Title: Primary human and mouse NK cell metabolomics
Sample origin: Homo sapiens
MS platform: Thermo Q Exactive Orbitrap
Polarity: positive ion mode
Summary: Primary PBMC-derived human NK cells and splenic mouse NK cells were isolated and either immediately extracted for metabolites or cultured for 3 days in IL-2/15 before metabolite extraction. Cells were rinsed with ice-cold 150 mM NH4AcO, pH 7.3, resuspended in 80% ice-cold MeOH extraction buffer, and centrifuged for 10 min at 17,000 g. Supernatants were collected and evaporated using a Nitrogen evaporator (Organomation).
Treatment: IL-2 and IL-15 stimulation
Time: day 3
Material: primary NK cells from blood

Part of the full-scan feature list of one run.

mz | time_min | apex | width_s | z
173.136 | 2.96 | 5.6e3 | 46 | -
150.055 | 3.02 | 1.2e5 | 17 | -
139.050 | 3.02 | 9.7e4 | 36 | 1
124.076 | 3.02 | 6.8e4 | 20 | -
210.079 | 3.02 | 3.5e4 | 26 | -
171.078 | 3.02 | 3.2e4 | 13 | -
151.098 | 3.02 | 3.1e4 | 23 | -
185.092 | 3.02 | 2.9e4 | 30 | -
405.199 | 3.02 | 2.3e4 | 110 | -
141.102 | 3.02 | 1.7e4 | 42 | -
97.072 | 3.02 | 1.3e4 | 17 | -
181.086 | 3.02 | 7.2e3 | 13 | -
85.065 | 3.02 | 6.2e3 | 33 | -
261.144 | 3.02 | 5.8e3 | 26 | -
215.102 | 3.07 | 4.0e4 | 36 | -
146.027 | 3.07 | 3.0e4 | 39 | -
269.222 | 3.07 | 1.3e4 | 65 | -
168.138 | 3.07 | 1.1e4 | 30 | -
209.102 | 3.07 | 9.9e3 | 56 | -
377.144 | 3.07 | 9.6e3 | 26 | -
172.042 | 3.07 | 7.6e3 | 36 | -
218.067 | 3.13 | 3.7e4 | 20 | -
271.074 | 3.13 | 2.3e4 | 33 | -
232.154 | 3.13 | 2.0e4 | 43 | -
146.081 | 3.13 | 2.0e4 | 49 | -
126.055 | 3.13 | 1.6e4 | 30 | -
164.092 | 3.13 | 1.3e4 | 33 | -
543.494 | 3.13 | 7.8e3 | 23 | -
101.071 | 3.13 | 6.4e3 | 20 | -
240.102 | 3.13 | 5.7e3 | 20 | -
98.073 | 3.18 | 5.2e4 | 13 | -
97.079 | 3.18 | 4.6e4 | 13 | -
112.108 | 3.18 | 2.8e4 | 72 | -
124.039 | 3.18 | 1.2e4 | 97 | -
250.177 | 3.18 | 7.2e3 | 56 | -
174.076 | 3.18 | 6.9e3 | 20 | -
370.185 | 3.18 | 6.7e3 | 46 | -
97.102 | 3.18 | 6.5e3 | 33 | -
151.061 | 3.24 | 3.2e4 | 30 | -
242.284 | 3.24 | 1.3e4 | 26 | -
269.160 | 3.24 | 1.1e4 | 16 | -
181.097 | 3.24 | 9.3e3 | 43 | -
127.050 | 3.24 | 8.7e3 | 33 | -
157.086 | 3.24 | 8.6e3 | 65 | -
240.232 | 3.24 | 6.5e3 | 29 | -
239.175 | 3.29 | 5.7e4 | 43 | 1
230.247 | 3.29 | 3.8e4 | 23 | -
247.143 | 3.29 | 1.8e4 | 26 | -
228.268 | 3.29 | 1.4e4 | 20 | -
188.070 | 3.29 | 1.0e4 | 20 | -
170.154 | 3.29 | 9.2e3 | 56 | -
212.075 | 3.29 | 8.6e3 | 36 | -
252.025 | 3.29 | 7.6e3 | 39 | -
327.007 | 3.29 | 6.6e3 | 33 | -
236.091 | 3.29 | 6.5e3 | 23 | -
84.081 | 3.29 | 6.1e3 | 23 | -
128.953 | 3.35 | 7.3e4 | 75 | -
141.113 | 3.35 | 3.8e4 | 20 | -
154.122 | 3.35 | 3.5e4 | 16 | -
212.033 | 3.35 | 2.9e4 | 72 | -
144.927 | 3.35 | 1.1e4 | 59 | -
136.112 | 3.35 | 8.8e3 | 52 | -
304.899 | 3.35 | 8.5e3 | 46 | -
153.138 | 3.35 | 7.6e3 | 13 | -
536.164 | 3.35 | 7.3e3 | 39 | -
269.100 | 3.35 | 7.1e3 | 30 | -
163.111 | 3.35 | 5.8e3 | 29 | -
336.180 | 3.35 | 4.9e3 | 26 | -
433.172 | 3.40 | 3.8e4 | 36 | -
166.975 | 3.40 | 2.0e4 | 59 | -
223.082 | 3.40 | 1.5e4 | 29 | -
338.362 | 3.40 | 1.4e4 | 55 | -
479.191 | 3.40 | 1.2e4 | 30 | -
172.060 | 3.40 | 1.2e4 | 33 | -
256.263 | 3.40 | 1.1e4 | 59 | -
408.307 | 3.40 | 9.8e3 | 59 | -
174.112 | 3.40 | 8.0e3 | 68 | -
260.160 | 3.40 | 7.3e3 | 13 | -
288.144 | 3.40 | 6.5e3 | 39 | -
109.076 | 3.46 | 2.9e4 | 13 | -
244.066 | 3.46 | 2.9e4 | 26 | -
112.109 | 3.46 | 2.3e4 | 39 | -
228.232 | 3.46 | 6.8e3 | 23 | -
220.182 | 3.46 | 6.3e3 | 62 | -
163.075 | 3.46 | 6.3e3 | 23 | -
165.991 | 3.46 | 6.1e3 | 39 | -
84.584 | 3.46 | 5.1e3 | 33 | -
150.112 | 3.51 | 1.1e5 | 13 | -
112.051 | 3.51 | 4.0e4 | 33 | -
110.060 | 3.51 | 3.0e4 | 36 | -
112.117 | 3.51 | 2.4e4 | 20 | -
113.109 | 3.51 | 1.6e4 | 68 | -
184.073 | 3.51 | 1.5e4 | 36 | -
244.932 | 3.51 | 9.1e3 | 56 | -
236.081 | 3.51 | 7.1e3 | 29 | -
371.023 | 3.51 | 6.9e3 | 49 | -
370.233 | 3.51 | 6.0e3 | 43 | -
238.058 | 3.56 | 5.3e4 | 36 | -
183.113 | 3.56 | 4.2e4 | 13 | -
239.063 | 3.56 | 1.7e4 | 58 | -
203.091 | 3.56 | 1.3e4 | 68 | -
283.274 | 3.56 | 1.3e4 | 20 | -
212.114 | 3.56 | 9.4e3 | 26 | -
421.179 | 3.56 | 9.0e3 | 20 | -
203.110 | 3.56 | 8.6e3 | 59 | -
197.128 | 3.56 | 8.5e3 | 78 | -
200.093 | 3.56 | 7.6e3 | 33 | -
155.070 | 3.56 | 6.4e3 | 23 | -
167.081 | 3.62 | 7.4e4 | 29 | -
141.113 | 3.62 | 5.4e4 | 26 | -
217.081 | 3.62 | 3.3e4 | 52 | -
200.055 | 3.62 | 1.8e4 | 55 | -
234.096 | 3.62 | 1.2e4 | 36 | -
324.091 | 3.62 | 9.7e3 | 61 | -
213.159 | 3.62 | 6.9e3 | 49 | -
88.022 | 3.68 | 3.0e4 | 42 | -
314.091 | 3.68 | 2.0e4 | 36 | -
220.132 | 3.68 | 1.6e4 | 111 | -
180.087 | 3.68 | 1.2e4 | 56 | -
149.071 | 3.68 | 6.6e3 | 19 | -
144.065 | 3.73 | 7.0e4 | 85 | -
111.092 | 3.73 | 2.5e4 | 19 | -
148.060 | 3.73 | 2.3e4 | 19 | -
137.070 | 3.73 | 1.8e4 | 16 | -
131.107 | 3.73 | 9.2e3 | 56 | -
216.086 | 3.73 | 6.0e3 | 13 | -
210.133 | 3.78 | 1.2e5 | 29 | 1
115.087 | 3.78 | 9.1e4 | 10 | -
131.049 | 3.78 | 6.7e4 | 10 | -
201.087 | 3.78 | 3.3e4 | 32 | -
112.108 | 3.78 | 2.8e4 | 68 | -
115.063 | 3.78 | 1.9e4 | 19 | -
246.114 | 3.78 | 1.4e4 | 62 | -
156.065 | 3.78 | 1.2e4 | 72 | -
130.065 | 3.78 | 1.1e4 | 16 | -
365.181 | 3.78 | 1.0e4 | 13 | -
173.092 | 3.78 | 9.4e3 | 52 | -
182.048 | 3.78 | 7.6e3 | 33 | -
157.097 | 3.84 | 8.5e4 | 13 | -
200.237 | 3.84 | 2.4e4 | 22 | -
126.022 | 3.84 | 2.1e4 | 45 | -
138.055 | 3.84 | 1.4e4 | 68 | -
100.112 | 3.84 | 1.3e4 | 48 | -
453.187 | 3.84 | 1.0e4 | 55 | -
202.107 | 3.89 | 9.4e4 | 68 | -
218.138 | 3.89 | 5.6e4 | 42 | -
166.072 | 3.89 | 4.0e4 | 29 | -
212.081 | 3.89 | 2.6e4 | 100 | -
305.124 | 3.89 | 2.6e4 | 68 | -
234.185 | 3.89 | 1.9e4 | 84 | -
77.038 | 3.89 | 1.3e4 | 22 | -
100.040 | 3.89 | 1.2e4 | 26 | -
227.139 | 3.89 | 8.0e3 | 32 | -
120.076 | 3.94 | 1.0e5 | 16 | -
184.097 | 3.94 | 3.8e4 | 68 | -
90.055 | 3.94 | 3.4e4 | 55 | -
192.051 | 3.94 | 2.5e4 | 32 | -
150.076 | 3.94 | 2.3e4 | 19 | -
229.154 | 3.94 | 2.1e4 | 32 | -
114.119 | 3.94 | 1.1e4 | 130 | -
186.149 | 3.94 | 9.3e3 | 58 | -
231.134 | 3.94 | 8.9e3 | 85 | -
107.049 | 3.99 | 9.4e4 | 25 | -
208.118 | 3.99 | 7.4e4 | 29 | -
132.065 | 3.99 | 5.0e4 | 29 | -
350.120 | 3.99 | 4.3e4 | 25 | -
397.110 | 3.99 | 3.7e4 | 25 | -
214.033 | 3.99 | 2.4e4 | 25 | -
548.295 | 3.99 | 2.3e4 | 29 | -
209.068 | 3.99 | 2.3e4 | 35 | -
120.095 | 3.99 | 1.9e4 | 22 | -
190.014 | 3.99 | 1.5e4 | 45 | -
174.076 | 3.99 | 1.5e4 | 38 | -
518.213 | 3.99 | 1.3e4 | 13 | -
166.062 | 3.99 | 1.3e4 | 22 | -
93.070 | 3.99 | 1.3e4 | 52 | -
171.116 | 3.99 | 1.3e4 | 16 | -
120.090 | 3.99 | 1.3e4 | 16 | -
204.042 | 3.99 | 1.2e4 | 19 | -
169.122 | 3.99 | 1.2e4 | 117 | -
296.088 | 3.99 | 1.1e4 | 52 | -
153.102 | 3.99 | 9.8e3 | 91 | -
416.027 | 3.99 | 9.6e3 | 88 | -
113.118 | 3.99 | 9.5e3 | 32 | -
227.102 | 3.99 | 7.5e3 | 42 | -
166.079 | 4.04 | 1.1e5 | 22 | -
166.092 | 4.04 | 8.4e4 | 25 | -
241.154 | 4.04 | 6.5e4 | 68 | -
421.137 | 4.04 | 4.7e4 | 29 | 1
551.404 | 4.04 | 4.0e4 | 29 | 1
237.087 | 4.04 | 3.7e4 | 26 | -
102.047 | 4.04 | 3.3e4 | 25 | -
119.073 | 4.04 | 2.7e4 | 22 | -
121.065 | 4.04 | 2.2e4 | 25 | -
211.996 | 4.04 | 2.2e4 | 45 | -
259.068 | 4.04 | 1.9e4 | 13 | -
244.063 | 4.04 | 1.6e4 | 19 | -
229.082 | 4.04 | 1.6e4 | 22 | -
74.097 | 4.04 | 1.5e4 | 150 | -
146.117 | 4.04 | 1.5e4 | 32 | -
226.023 | 4.04 | 1.3e4 | 32 | -
404.217 | 4.04 | 1.3e4 | 22 | -
179.143 | 4.04 | 1.1e4 | 156 | -
380.173 | 4.04 | 9.6e3 | 139 | -
168.121 | 4.04 | 8.7e3 | 78 | -
212.060 | 4.04 | 6.8e3 | 35 | -
190.086 | 4.10 | 1.1e5 | 25 | 1
121.078 | 4.10 | 7.3e4 | 25 | -
120.088 | 4.10 | 3.7e4 | 22 | -
91.055 | 4.10 | 3.2e4 | 52 | -
503.419 | 4.10 | 2.9e4 | 25 | -
144.081 | 4.10 | 2.4e4 | 25 | -
105.070 | 4.10 | 2.2e4 | 25 | -
148.075 | 4.10 | 2.1e4 | 22 | -
283.165 | 4.10 | 1.9e4 | 218 | -
225.196 | 4.10 | 1.9e4 | 16 | -
115.123 | 4.10 | 1.7e4 | 65 | -
212.111 | 4.10 | 1.7e4 | 71 | -
117.102 | 4.10 | 1.5e4 | 35 | -
147.112 | 4.10 | 1.4e4 | 38 | -
335.196 | 4.10 | 1.3e4 | 127 | -
322.318 | 4.10 | 1.2e4 | 143 | -
91.051 | 4.10 | 1.2e4 | 26 | -
584.170 | 4.10 | 1.2e4 | 16 | -
173.136 | 4.10 | 1.1e4 | 65 | -
388.029 | 4.10 | 1.1e4 | 22 | -
212.128 | 4.10 | 1.0e4 | 104 | -
196.080 | 4.10 | 8.8e3 | 104 | -
168.069 | 4.15 | 1.3e5 | 162 | -
192.102 | 4.15 | 3.4e4 | 36 | -
286.089 | 4.15 | 2.5e4 | 23 | -
177.054 | 4.15 | 1.4e4 | 133 | -
479.095 | 4.15 | 1.3e4 | 29 | -
438.178 | 4.15 | 1.1e4 | 19 | -
401.246 | 4.15 | 1.1e4 | 42 | -
137.040 | 4.21 | 8.3e4 | 13 | -
89.071 | 4.21 | 4.4e4 | 20 | -
245.113 | 4.21 | 4.3e4 | 29 | -
137.053 | 4.21 | 3.7e4 | 16 | -
258.133 | 4.21 | 3.5e4 | 45 | -
183.087 | 4.21 | 2.9e4 | 13 | -
112.076 | 4.21 | 1.3e4 | 39 | -
112.051 | 4.26 | 1.2e5 | 26 | -
139.098 | 4.26 | 1.1e5 | 16 | -
295.065 | 4.26 | 7.0e4 | 20 | -
175.001 | 4.26 | 6.4e4 | 26 | -
186.221 | 4.26 | 3.8e4 | 61 | -
119.035 | 4.26 | 3.7e4 | 23 | -
230.138 | 4.26 | 2.7e4 | 49 | -
110.035 | 4.26 | 2.1e4 | 20 | -
307.753 | 4.26 | 1.5e4 | 20 | -
396.168 | 4.26 | 1.4e4 | 91 | -
217.068 | 4.26 | 1.1e4 | 26 | -
262.143 | 4.26 | 8.7e3 | 36 | -
156.138 | 4.26 | 7.5e3 | 23 | -
300.277 | 4.32 | 6.5e4 | 26 | 2
285.216 | 4.32 | 4.0e4 | 36 | -
262.164 | 4.32 | 3.3e4 | 36 | -
132.094 | 4.32 | 3.2e4 | 20 | -
208.063 | 4.32 | 2.9e4 | 36 | -
126.066 | 4.32 | 1.9e4 | 26 | -
120.102 | 4.32 | 1.7e4 | 26 | -
160.025 | 4.32 | 1.4e4 | 20 | -
326.279 | 4.32 | 1.1e4 | 26 | -
186.952 | 4.32 | 7.8e3 | 46 | -
316.136 | 4.37 | 1.1e5 | 33 | 1
117.139 | 4.37 | 9.8e4 | 13 | -
72.081 | 4.37 | 5.1e4 | 20 | -
203.102 | 4.37 | 2.9e4 | 20 | -
505.241 | 4.37 | 1.8e4 | 48 | -
210.079 | 4.37 | 1.3e4 | 46 | -
124.039 | 4.37 | 8.6e3 | 65 | -
387.153 | 4.43 | 2.3e4 | 39 | -
398.373 | 4.43 | 1.6e4 | 13 | -
544.494 | 4.43 | 9.2e3 | 26 | -
434.038 | 4.43 | 9.0e3 | 107 | -
675.674 | 4.43 | 6.8e3 | 26 | -
132.096 | 4.48 | 7.4e4 | 43 | -
86.094 | 4.48 | 4.7e4 | 13 | -
220.107 | 4.48 | 2.3e4 | 23 | -
169.097 | 4.48 | 1.8e4 | 26 | -
255.206 | 4.48 | 1.3e4 | 68 | -
433.330 | 4.48 | 1.0e4 | 72 | -
216.058 | 4.48 | 1.0e4 | 36 | -
444.270 | 4.48 | 8.6e3 | 36 | -
462.145 | 4.48 | 7.7e3 | 62 | -
469.435 | 4.54 | 5.4e4 | 43 | 1
209.092 | 4.54 | 3.3e4 | 29 | -
192.065 | 4.54 | 1.9e4 | 32 | -
132.086 | 4.54 | 1.7e4 | 36 | -
236.124 | 4.54 | 1.4e4 | 43 | -
422.183 | 4.54 | 1.3e4 | 91 | -
237.195 | 4.54 | 1.2e4 | 59 | -
152.070 | 4.54 | 1.2e4 | 39 | -
217.118 | 4.54 | 8.0e3 | 13 | -
517.420 | 4.59 | 4.3e4 | 49 | -
514.311 | 4.59 | 4.2e4 | 46 | -
175.053 | 4.59 | 3.7e4 | 26 | -
204.113 | 4.59 | 3.4e4 | 16 | -
271.201 | 4.59 | 1.7e4 | 26 | -
205.120 | 4.59 | 1.5e4 | 26 | -
430.185 | 4.59 | 1.5e4 | 29 | -
432.237 | 4.59 | 1.4e4 | 56 | -
76.076 | 4.59 | 1.4e4 | 29 | -
231.074 | 4.59 | 1.3e4 | 20 | -
438.241 | 4.59 | 1.3e4 | 33 | -
85.028 | 4.59 | 1.2e4 | 29 | -
84.081 | 4.59 | 1.1e4 | 68 | -
421.199 | 4.59 | 1.0e4 | 71 | -
197.035 | 4.59 | 1.0e4 | 19 | -
86.105 | 4.59 | 9.4e3 | 23 | -
124.076 | 4.59 | 9.2e3 | 36 | -
577.304 | 4.59 | 8.7e3 | 23 | -
137.132 | 4.59 | 7.6e3 | 16 | -
307.147 | 4.59 | 7.0e3 | 26 | -
173.092 | 4.65 | 6.8e4 | 19 | -
133.099 | 4.65 | 6.6e4 | 43 | -
132.109 | 4.65 | 4.9e4 | 39 | -
87.094 | 4.65 | 4.2e4 | 43 | -
132.110 | 4.65 | 2.7e4 | 36 | -
416.259 | 4.65 | 2.0e4 | 33 | 1
354.045 | 4.65 | 1.5e4 | 39 | -
132.116 | 4.65 | 1.5e4 | 26 | -
201.159 | 4.65 | 1.4e4 | 13 | -
187.069 | 4.65 | 1.4e4 | 16 | -
165.087 | 4.65 | 1.2e4 | 19 | -
319.115 | 4.65 | 1.1e4 | 26 | -
458.171 | 4.65 | 1.1e4 | 26 | -
285.165 | 4.65 | 1.0e4 | 36 | -
505.221 | 4.65 | 8.8e3 | 36 | -
341.097 | 4.65 | 8.4e3 | 26 | -
130.086 | 4.70 | 6.5e4 | 29 | -
145.049 | 4.70 | 5.5e4 | 33 | -
186.112 | 4.70 | 3.6e4 | 29 | -
370.233 | 4.70 | 2.6e4 | 49 | -
414.208 | 4.70 | 2.3e4 | 29 | -
85.029 | 4.70 | 2.3e4 | 26 | -
122.081 | 4.70 | 1.7e4 | 23 | -
215.076 | 4.70 | 9.6e3 | 127 | -
276.067 | 4.70 | 8.8e3 | 26 | -
174.076 | 4.70 | 8.5e3 | 52 | -
98.984 | 4.70 | 8.3e3 | 26 | -
201.052 | 4.70 | 7.7e3 | 29 | -
132.106 | 4.75 | 9.7e4 | 36 | -
127.073 | 4.75 | 4.8e4 | 16 | -
184.064 | 4.75 | 3.8e4 | 23 | -
307.043 | 4.75 | 3.6e4 | 26 | -
157.108 | 4.75 | 2.5e4 | 26 | -
86.101 | 4.75 | 1.6e4 | 19 | -
518.423 | 4.75 | 1.4e4 | 43 | -
86.102 | 4.75 | 1.2e4 | 33 | -
515.314 | 4.75 | 1.2e4 | 39 | -
276.127 | 4.75 | 7.9e3 | 29 | -
231.133 | 4.75 | 6.8e3 | 26 | -
101.071 | 4.75 | 6.4e3 | 23 | -
122.060 | 4.75 | 5.9e3 | 29 | -
133.133 | 4.81 | 1.1e5 | 16 | -
158.117 | 4.81 | 3.8e4 | 49 | -
327.089 | 4.81 | 2.7e4 | 33 | -
72.081 | 4.81 | 2.6e4 | 16 | -
269.087 | 4.81 | 2.3e4 | 23 | -
80.050 | 4.81 | 2.1e4 | 36 | -
198.209 | 4.81 | 1.2e4 | 85 | -
146.027 | 4.81 | 1.1e4 | 29 | -
169.122 | 4.81 | 6.6e3 | 20 | -
246.133 | 4.81 | 5.8e3 | 20 | -
532.170 | 4.86 | 4.6e4 | 55 | -
215.102 | 4.86 | 4.3e4 | 26 | -
125.071 | 4.86 | 3.0e4 | 32 | -
436.189 | 4.86 | 2.0e4 | 26 | 1
301.150 | 4.86 | 1.6e4 | 32 | -
259.109 | 4.86 | 1.5e4 | 20 | -
167.106 | 4.86 | 7.8e3 | 58 | -
116.144 | 4.92 | 3.2e4 | 16 | -
248.149 | 4.92 | 2.6e4 | 65 | -
175.086 | 4.92 | 1.7e4 | 52 | -
337.086 | 4.92 | 1.1e4 | 13 | -
399.881 | 4.92 | 9.9e3 | 42 | -
444.200 | 4.92 | 7.9e3 | 16 | -
235.075 | 4.92 | 7.3e3 | 65 | -
102.128 | 4.92 | 5.8e3 | 16 | -
221.092 | 4.97 | 7.3e4 | 36 | -
203.081 | 4.97 | 5.9e4 | 32 | -
112.075 | 4.97 | 1.3e4 | 29 | -
337.328 | 4.97 | 9.0e3 | 16 | -
188.128 | 4.97 | 8.1e3 | 42 | -
297.159 | 4.97 | 7.9e3 | 49 | -
88.040 | 4.97 | 6.3e3 | 29 | -
199.180 | 5.03 | 7.2e4 | 19 | 1
678.289 | 5.03 | 4.6e4 | 29 | 2
123.117 | 5.03 | 3.6e4 | 23 | -
150.051 | 5.03 | 1.8e4 | 19 | -
405.109 | 5.03 | 8.6e3 | 16 | -
194.022 | 5.08 | 6.0e4 | 23 | -
150.064 | 5.08 | 2.2e4 | 19 | -
195.995 | 5.08 | 2.2e4 | 32 | -
147.063 | 5.08 | 1.8e4 | 23 | -
130.065 | 5.08 | 1.6e4 | 36 | -
460.147 | 5.08 | 1.6e4 | 16 | -
345.046 | 5.08 | 1.1e4 | 19 | -
